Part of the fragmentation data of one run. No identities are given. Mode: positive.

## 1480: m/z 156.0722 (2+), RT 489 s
<MZ>60.057 63.018 77.028 78.068 89.042 89.056 91.040 107.066 109.064 110.072 138.049 156.072</MZ>
<intensity>85 53 5 5 2 2 7 21 100 2 70 24</intensity>

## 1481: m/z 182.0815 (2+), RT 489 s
<MZ>74.284 77.571 81.033 87.045 88.745 94.066 96.045 107.883 112.040 132.135 136.076 147.066 159.069 182.081</MZ>
<intensity>1 1 1 61 1 1 85 1 1 1 2 3 1 100</intensity>

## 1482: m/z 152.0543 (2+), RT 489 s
<MZ>56.050 59.050 61.012 63.007 73.065 74.024 89.023 102.056 104.053 106.049 134.060 135.028 135.102 152.056</MZ>
<intensity>93 9 7 59 11 6 8 26 13 100 23 81 6 44</intensity>

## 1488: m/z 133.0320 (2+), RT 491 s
<MZ>53.039 57.034 58.996 61.012 70.074 75.027 85.011 85.029 86.097 87.027 87.100 105.001 105.037 133.032</MZ>
<intensity>4 4 8 62 5 5 7 14 9 100 39 5 6 71</intensity>

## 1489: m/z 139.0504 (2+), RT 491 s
<MZ>56.966 66.035 68.050 74.087 92.111 93.045 95.061 97.040 121.040 132.258 139.050</MZ>
<intensity>1 4 3 8 65 29 13 2 53 1 100</intensity>

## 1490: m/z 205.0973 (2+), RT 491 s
<MZ>91.055 115.054 117.058 118.065 130.066 132.081 142.065 143.073 144.081 146.060 159.092 187.080 188.071 205.097</MZ>
<intensity>4 5 3 24 3 5 3 6 6 25 5 4 100 3</intensity>

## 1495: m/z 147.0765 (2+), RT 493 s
<MZ>58.066 64.928 69.034 73.040 77.947 81.034 81.574 84.045 86.061 104.071 112.040 123.964 129.066 130.050</MZ>
<intensity>10 4 11 4 3 4 4 22 37 23 10 12 100 13</intensity>

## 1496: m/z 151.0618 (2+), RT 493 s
<MZ>56.050 57.054 61.011 62.011 62.015 74.024 88.031 102.056 103.059 104.053 105.057 133.031 134.035 151.062</MZ>
<intensity>57 68 51 11 28 5 8 10 27 32 98 7 100 36</intensity>

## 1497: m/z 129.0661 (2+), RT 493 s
<MZ>56.014 58.066 69.034 73.040 77.337 77.445 77.465 77.489 84.045 84.082 84.647 86.061 112.040 129.066</MZ>
<intensity>27 46 65 19 4 5 4 4 100 46 4 100 22 56</intensity>

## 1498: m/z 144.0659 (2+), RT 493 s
<MZ>55.055 56.050 70.066 74.749 78.036 78.102 78.148 82.066 84.081 85.289 98.061 116.071 144.066 153.573</MZ>
<intensity>5 5 19 3 6 4 3 3 22 3 100 3 58 4</intensity>

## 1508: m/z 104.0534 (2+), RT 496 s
<MZ>56.050 57.034 58.936 61.012 77.466 77.815 77.944 81.007 84.667 86.061 86.366 92.919 107.881 107.928</MZ>
<intensity>34 1 1 100 2 1 1 2 2 6 2 2 2 2</intensity>

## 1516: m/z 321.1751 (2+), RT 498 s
<MZ>54.130 70.702 78.340 78.345 81.794 81.863 85.556 85.606 90.056 93.986 115.087 132.200 161.092 182.177</MZ>
<intensity>1 1 1 1 1 1 1 1 4 1 1 1 100 1</intensity>

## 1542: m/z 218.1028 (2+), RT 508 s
<MZ>70.066 84.045 85.029 87.069 88.076 108.081 114.055 126.092 154.086 159.076 172.097 200.092 201.087 218.102</MZ>
<intensity>31 18 9 7 4 7 7 20 100 14 100 34 13 98</intensity>

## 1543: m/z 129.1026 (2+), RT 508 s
<MZ>56.051 58.066 69.035 74.367 81.122 81.187 81.193 81.210 83.061 84.045 84.081 84.927 86.061 129.103</MZ>
<intensity>5 3 5 1 1 1 1 1 1 6 100 2 6 31</intensity>

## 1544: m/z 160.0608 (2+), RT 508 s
<MZ>58.066 68.050 69.034 86.061 88.040 96.045 96.081 114.055 114.092 116.035 124.076 142.050 142.087 160.061</MZ>
<intensity>10 36 9 17 9 14 18 100 42 13 9 16 41 82</intensity>

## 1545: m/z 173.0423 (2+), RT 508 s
<MZ>77.404 77.427 80.860 84.627 85.040 86.097 88.607 107.875 109.102 130.050 131.045 132.102 173.042 181.893</MZ>
<intensity>4 5 4 4 4 25 4 4 5 9 5 11 100 4</intensity>

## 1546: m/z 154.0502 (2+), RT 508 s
<MZ>77.948 78.015 80.050 81.058 85.432 96.045 108.045 109.053 110.061 113.000 126.092 136.039 154.050 172.464</MZ>
<intensity>1 1 3 1 1 5 2 14 1 2 1 3 100 1</intensity>

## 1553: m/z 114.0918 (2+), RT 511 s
<MZ>58.066 68.050 69.034 69.071 70.066 71.050 71.074 75.510 78.780 79.055 86.097 96.082 97.065 114.092</MZ>
<intensity>5 4 27 2 2 11 2 1 1 2 2 2 1 100</intensity>

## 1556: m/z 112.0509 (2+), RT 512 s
<MZ>69.046 71.546 77.796 77.856 77.892 94.041 95.025 95.061 96.228 98.064 102.933 107.882 112.051 120.465</MZ>
<intensity>5 1 1 1 1 3 19 5 1 1 1 1 100 1</intensity>

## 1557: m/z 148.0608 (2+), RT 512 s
<MZ>64.417 67.056 70.699 74.872 78.019 78.140 78.161 78.223 84.081 85.029 102.056 102.092 130.086 131.034</MZ>
<intensity>7 7 7 9 7 8 8 8 100 90 35 72 22 7</intensity>

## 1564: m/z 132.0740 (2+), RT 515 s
<MZ>69.034 71.050 86.097 87.045 114.092</MZ>
<intensity>6 3 1 100 40</intensity>

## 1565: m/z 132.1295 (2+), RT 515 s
<MZ>58.066 69.034 71.050 87.045 114.092</MZ>
<intensity>1 6 4 100 36</intensity>

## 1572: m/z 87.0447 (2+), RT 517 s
<MZ>77.542 77.573 77.603 77.942 81.022 81.092 84.720 84.747 84.822 87.045 88.815 93.097 97.689 102.638</MZ>
<intensity>2 2 2 2 2 3 2 3 2 100 2 2 2 2</intensity>

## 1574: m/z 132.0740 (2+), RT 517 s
<MZ>69.034 71.050 87.045 114.092</MZ>
<intensity>6 3 100 37</intensity>

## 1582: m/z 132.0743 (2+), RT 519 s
<MZ>58.066 69.034 71.050 87.045 114.092</MZ>
<intensity>1 6 4 100 37</intensity>

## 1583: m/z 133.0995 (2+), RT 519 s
<MZ>69.034 70.038 71.050 72.053 77.945 87.045 88.048 115.095</MZ>
<intensity>3 7 2 3 1 60 100 52</intensity>

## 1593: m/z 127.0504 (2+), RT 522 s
<MZ>54.035 81.045 99.056 127.050</MZ>
<intensity>1 100 2 29</intensity>

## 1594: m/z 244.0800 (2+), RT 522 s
<MZ>69.045 70.066 95.025 112.051 226.069 226.119 227.102 244.079</MZ>
<intensity>2 2 6 100 7 2 2 67</intensity>

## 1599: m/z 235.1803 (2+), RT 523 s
<MZ>58.066 86.097 235.181</MZ>
<intensity>5 100 49</intensity>

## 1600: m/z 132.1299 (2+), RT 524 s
<MZ>58.066 69.034 71.050 87.045 114.092</MZ>
<intensity>1 7 3 100 35</intensity>

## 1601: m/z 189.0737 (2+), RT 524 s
<MZ>56.050 57.034 60.082 70.066 84.045 85.029 95.013 102.055 112.040 125.096 130.050 172.097 189.073</MZ>
<intensity>1 1 52 1 10 13 2 4 1 2 100 2 25</intensity>

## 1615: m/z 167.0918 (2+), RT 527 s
<MZ>55.055 57.034 57.071 65.039 67.055 69.034 71.050 83.050 85.066 87.045 95.050 113.060 131.070 149.081</MZ>
<intensity>16 12 7 7 100 17 46 25 34 37 52 68 18 8</intensity>

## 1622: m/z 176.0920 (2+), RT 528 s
<MZ>56.050 80.976 81.115 84.045 84.081 84.717 84.897 85.029 112.076 113.689 130.086 131.034 158.081 176.092</MZ>
<intensity>5 1 1 35 8 1 1 5 64 1 79 2 44 100</intensity>

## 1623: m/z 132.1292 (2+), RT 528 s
<MZ>69.034 71.050 87.045 114.092</MZ>
<intensity>8 4 100 36</intensity>

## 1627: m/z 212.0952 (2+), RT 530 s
<MZ>58.066 59.050 70.066 72.082 87.045 88.076 90.092 108.045 123.011 126.055 168.069 194.081 212.095</MZ>
<intensity>5 1 1 4 2 1 3 2 3 3 1 2 100</intensity>

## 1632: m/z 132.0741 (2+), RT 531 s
<MZ>58.066 69.034 71.050 87.045 114.092</MZ>
<intensity>1 6 4 100 37</intensity>

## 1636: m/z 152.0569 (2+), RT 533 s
<MZ>55.030 59.050 73.066 77.943 81.489 82.041 89.061 109.051 110.035 128.046 134.060 135.030 135.102 152.057</MZ>
<intensity>1 3 2 1 1 1 1 1 10 3 4 12 1 100</intensity>

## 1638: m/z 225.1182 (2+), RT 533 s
<MZ>58.996 60.082 84.045 85.029 86.991 96.045 105.001 107.086 130.050 155.604 162.113 284.187 300.317 328.212</MZ>
<intensity>10 6 6 31 7 16 11 9 100 76 6 13 4 7</intensity>

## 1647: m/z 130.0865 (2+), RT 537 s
<MZ>56.050 84.081 130.086</MZ>
<intensity>3 100 46</intensity>

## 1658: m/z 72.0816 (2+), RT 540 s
<MZ>53.039 55.055 56.050 57.058 72.082 85.367</MZ>
<intensity>4 100 6 29 80 1</intensity>

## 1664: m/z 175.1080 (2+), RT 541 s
<MZ>75.167 78.429 84.045 84.081 85.029 85.771 102.055 112.076 112.084 129.102 130.050 130.086 158.081 175.107</MZ>
<intensity>2 2 20 52 12 2 3 17 2 50 100 11 82 71</intensity>

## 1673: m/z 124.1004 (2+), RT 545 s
<MZ>59.069 61.065 77.092 83.061 124.100</MZ>
<intensity>18 1 100 3 3</intensity>

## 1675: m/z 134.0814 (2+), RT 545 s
<MZ>57.058 58.066 70.066 71.074 72.082 74.061 81.702 88.076 89.049 98.061 116.071 132.088 134.081 154.060</MZ>
<intensity>4 8 5 3 14 29 1 100 1 27 84 1 73 1</intensity>

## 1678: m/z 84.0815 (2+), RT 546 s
<MZ>55.055 56.050 67.055 69.281 72.197 72.235 75.301 75.370 78.677 82.066 82.213 84.082 86.369 104.019</MZ>
<intensity>1 14 1 1 1 1 1 1 1 1 1 100 1 1</intensity>

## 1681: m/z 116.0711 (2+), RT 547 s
<MZ>70.066 72.082 74.061 75.418 78.731 86.047 98.061 116.071</MZ>
<intensity>100 4 5 1 1 1 8 41</intensity>

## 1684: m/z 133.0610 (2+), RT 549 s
<MZ>58.939 72.045 73.040 78.119 81.629 85.382 87.045 88.048 89.400 89.422 90.056 115.051 115.095 133.061</MZ>
<intensity>3 22 28 5 3 3 8 15 3 3 91 100 8 5</intensity>

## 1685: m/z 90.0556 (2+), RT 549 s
<MZ>58.939 70.699 71.917 72.045 72.061 72.082 77.865 77.943 77.947 78.158 78.510 86.365 90.055 96.230</MZ>
<intensity>7 9 9 43 8 100 8 9 9 9 8 9 62 9</intensity>

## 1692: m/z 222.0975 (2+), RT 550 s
<MZ>60.046 81.231 84.045 96.045 97.029 98.061 107.884 126.055 138.055 144.066 162.023 168.065 186.076 204.087</MZ>
<intensity>9 3 24 18 7 13 4 60 100 45 11 34 54 52</intensity>

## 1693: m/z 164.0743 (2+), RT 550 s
<MZ>61.012 73.011 87.045 100.025 100.077 101.006 118.086 119.017 146.082 147.048 164.074</MZ>
<intensity>20 3 12 2 2 3 4 19 2 100 3</intensity>

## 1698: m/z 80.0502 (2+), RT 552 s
<MZ>53.040 80.050</MZ>
<intensity>2 100</intensity>

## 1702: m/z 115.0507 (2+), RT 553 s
<MZ>55.019 56.014 61.041 70.030 72.045 73.040 74.955 78.158 81.671 85.444 87.056 96.222 98.024 115.051</MZ>
<intensity>27 2 8 22 16 100 3 2 2 2 3 2 21 81</intensity>

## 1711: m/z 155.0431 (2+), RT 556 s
<MZ>58.935 70.696 77.942 81.668 85.384 85.421 86.362 96.224 98.333 107.877 112.038 114.092 121.783 155.043</MZ>
<intensity>12 10 10 11 10 11 12 11 10 9 37 14 11 100</intensity>

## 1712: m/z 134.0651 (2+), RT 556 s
<MZ>55.043 56.050 57.058 58.066 70.066 71.074 72.082 74.061 88.076 98.061 116.071</MZ>
<intensity>1 2 4 9 5 3 16 27 100 29 75</intensity>

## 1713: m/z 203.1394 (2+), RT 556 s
<MZ>60.045 70.066 72.045 74.024 100.076 109.029 115.087 126.091 144.066 168.065 185.129 186.076 186.113 203.139</MZ>
<intensity>10 15 6 13 100 7 24 9 16 8 13 41 9 81</intensity>

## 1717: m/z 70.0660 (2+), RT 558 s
<MZ>68.050 70.066</MZ>
<intensity>2 100</intensity>

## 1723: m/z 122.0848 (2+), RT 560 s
<MZ>75.076 122.085</MZ>
<intensity>100 32</intensity>

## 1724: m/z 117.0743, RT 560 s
<MZ>70.066 71.069 117.075</MZ>
<intensity>27 100 35</intensity>

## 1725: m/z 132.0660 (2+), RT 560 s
<MZ>59.050 69.034 71.050 74.024 84.081 86.061 86.097 87.045 114.092 154.142</MZ>
<intensity>3 5 4 25 1 5 16 100 40 1</intensity>

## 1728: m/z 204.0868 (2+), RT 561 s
<MZ>55.055 84.045 96.045 98.061 100.076 101.080 126.055 138.055 140.107 144.066 158.118 168.066 186.076 204.087</MZ>
<intensity>11 29 25 13 16 19 43 100 21 46 20 24 38 17</intensity>

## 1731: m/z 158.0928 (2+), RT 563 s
<MZ>68.050 70.066 71.050 71.070 85.077 85.404 95.061 107.879 112.087 115.087 116.071 117.075 141.066 158.093</MZ>
<intensity>1 32 2 2 2 1 2 1 23 1 2 4 1 100</intensity>

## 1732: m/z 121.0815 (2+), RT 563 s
<MZ>68.974 71.917 74.074 74.080 75.050 75.076 78.255 78.261 78.319 78.377 78.403 81.838 96.224 121.081</MZ>
<intensity>1 1 100 28 1 12 1 1 1 2 1 1 1 34</intensity>

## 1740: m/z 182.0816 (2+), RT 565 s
<MZ>91.055 95.050 105.045 107.050 109.076 118.066 119.049 123.044 136.076 147.044 165.055 182.081</MZ>
<intensity>47 20 1 3 5 1 23 29 100 16 75 9</intensity>

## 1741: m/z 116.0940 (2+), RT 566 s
<MZ>70.066</MZ>
<intensity>100</intensity>

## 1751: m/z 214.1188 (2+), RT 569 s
<MZ>56.050 81.046 83.061 93.045 95.061 96.069 109.064 110.072 141.103 153.102 168.113 169.098 196.060 214.119</MZ>
<intensity>3 2 13 5 10 6 1 10 2 8 53 2 1 100</intensity>

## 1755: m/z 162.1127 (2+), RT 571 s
<MZ>55.055 70.066 71.050 72.045 73.066 84.081 87.045 90.056 102.092 107.870 116.071 126.092 144.102 162.113</MZ>
<intensity>17 19 1 3 14 12 2 18 38 1 31 1 3 100</intensity>

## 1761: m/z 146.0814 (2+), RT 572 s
<MZ>55.055 59.050 67.043 72.082 82.066 83.050 84.081 100.076 101.060 128.071 128.107 146.081</MZ>
<intensity>19 5 1 1 42 5 11 100 32 5 13 65</intensity>

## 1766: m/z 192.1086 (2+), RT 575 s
<MZ>82.066 98.078 100.076 101.070 102.055 114.073 127.076 128.071 130.068 145.100 146.081 156.075 174.085 192.107</MZ>
<intensity>3 51 6 21 3 4 22 3 28 100 19 15 77 16</intensity>

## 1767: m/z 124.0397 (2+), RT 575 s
<MZ>53.039 59.068 75.076 77.092 77.559 77.605 78.035 80.050 81.044 84.768 84.816 96.045 124.040 132.646</MZ>
<intensity>1 1 4 7 1 1 4 14 1 1 1 8 100 1</intensity>

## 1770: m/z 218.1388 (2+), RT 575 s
<MZ>56.050 67.055 84.045 84.082 85.085 131.090 147.077 154.123 172.097 172.133 200.103 200.128 201.087 218.136</MZ>
<intensity>11 8 10 9 7 7 7 62 9 100 11 16 14 23</intensity>

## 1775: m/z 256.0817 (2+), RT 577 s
<MZ>55.019 57.034 69.034 73.029 80.050 85.029 96.045 115.039 124.040 126.055 127.059 133.050 193.106 211.116</MZ>
<intensity>2 3 1 2 3 3 2 3 100 2 2 8 1 5</intensity>

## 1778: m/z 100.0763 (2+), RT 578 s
<MZ>55.055 56.050 72.081 77.422 77.512 77.555 80.969 82.066 83.086 88.593 88.673 92.977 93.034 100.076</MZ>
<intensity>3 7 2 1 1 1 1 34 2 1 1 1 1 100</intensity>

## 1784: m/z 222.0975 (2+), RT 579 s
<MZ>70.066 84.045 96.045 97.029 98.061 109.029 126.055 138.055 144.066 158.081 168.066 186.076 204.087 222.097</MZ>
<intensity>4 21 22 4 17 4 48 100 43 8 39 71 81 8</intensity>

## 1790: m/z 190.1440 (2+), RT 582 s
<MZ>57.071 58.066 60.082 67.055 85.029 85.065 87.045 95.050 127.095 130.087 131.034 144.138 172.097 190.144</MZ>
<intensity>2 1 11 6 1 6 2 1 2 3 1 4 1 100</intensity>

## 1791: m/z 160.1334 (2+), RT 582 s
<MZ>55.055 59.050 60.082 70.066 79.055 83.050 96.081 98.060 100.076 101.060 114.092 125.060 142.086 160.133</MZ>
<intensity>19 4 16 1 4 4 13 3 2 16 4 7 22 100</intensity>

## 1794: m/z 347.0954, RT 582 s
<MZ>84.082 147.113 173.129 347.095</MZ>
<intensity>2 1 1 100</intensity>

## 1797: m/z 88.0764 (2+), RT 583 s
<MZ>68.050 70.066 72.154 72.303 72.349 75.415 75.429 78.673 78.752 78.761 78.766 78.778 78.787 88.076</MZ>
<intensity>3 100 3 3 3 3 3 3 2 3 2 2 3 87</intensity>

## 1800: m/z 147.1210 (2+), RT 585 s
<MZ>60.082 61.085 77.940 78.741 78.756 78.890 82.066 82.292 83.069 87.045 88.048 100.076 101.080 147.121</MZ>
<intensity>14 12 1 1 1 1 3 1 12 25 27 7 32 100</intensity>

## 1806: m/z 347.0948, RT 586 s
<MZ>84.081 300.366 347.095</MZ>
<intensity>1 1 100</intensity>

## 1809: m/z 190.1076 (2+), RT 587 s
<MZ>57.034 57.071 58.066 59.074 60.082 67.055 71.050 85.029 85.065 130.086 131.034 144.138 190.108</MZ>
<intensity>4 8 13 6 58 20 4 19 37 4 6 23 100</intensity>

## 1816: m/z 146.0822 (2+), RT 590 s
<MZ>60.082 86.359 87.045 100.076 146.082</MZ>
<intensity>51 1 100 6 4</intensity>

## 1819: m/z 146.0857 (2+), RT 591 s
<MZ>58.066 60.082 87.045 100.076</MZ>
<intensity>2 54 100 3</intensity>

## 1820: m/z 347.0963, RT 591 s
<MZ>84.081 347.095</MZ>
<intensity>1 100</intensity>

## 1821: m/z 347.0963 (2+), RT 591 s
<MZ>84.081 347.095</MZ>
<intensity>1 100</intensity>

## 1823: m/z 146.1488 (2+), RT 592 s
<MZ>58.066 60.082 82.066 87.045 100.076</MZ>
<intensity>2 51 1 100 2</intensity>

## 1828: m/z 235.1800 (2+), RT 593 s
<MZ>56.050 58.066 86.097 102.055 160.062 235.181</MZ>
<intensity>1 7 100 2 1 53</intensity>

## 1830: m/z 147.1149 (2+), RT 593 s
<MZ>60.082 61.085 87.045 88.048</MZ>
<intensity>54 40 85 100</intensity>

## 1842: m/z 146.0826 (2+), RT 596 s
<MZ>58.066 60.082 87.045</MZ>
<intensity>2 54 100</intensity>

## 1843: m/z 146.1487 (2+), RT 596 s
<MZ>60.082 87.045</MZ>
<intensity>54 100</intensity>

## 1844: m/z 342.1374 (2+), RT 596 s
<MZ>55.019 69.034 73.029 81.034 85.029 97.029 99.045 127.039 145.050 163.060 271.080 289.091 325.113 342.137</MZ>
<intensity>7 26 6 6 83 19 7 56 100 21 9 25 36 31</intensity>

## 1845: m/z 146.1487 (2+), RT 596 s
<MZ>58.066 60.082 87.045</MZ>
<intensity>2 51 100</intensity>

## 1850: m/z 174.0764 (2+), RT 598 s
<MZ>55.055 82.066 128.071 174.076</MZ>
<intensity>12 34 100 31</intensity>

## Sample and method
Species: Homo sapiens
Instrument: Thermo Q Exactive HF hybrid Orbitrap
Study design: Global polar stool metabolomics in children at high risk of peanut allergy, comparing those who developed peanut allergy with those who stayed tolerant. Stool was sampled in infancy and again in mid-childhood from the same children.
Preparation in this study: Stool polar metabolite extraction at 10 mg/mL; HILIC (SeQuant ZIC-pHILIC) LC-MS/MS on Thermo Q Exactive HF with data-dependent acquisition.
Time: infancy
Clinical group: not peanut allergic (tolerant)
Material: feces
This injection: allergic infant: Tolerant infant
Data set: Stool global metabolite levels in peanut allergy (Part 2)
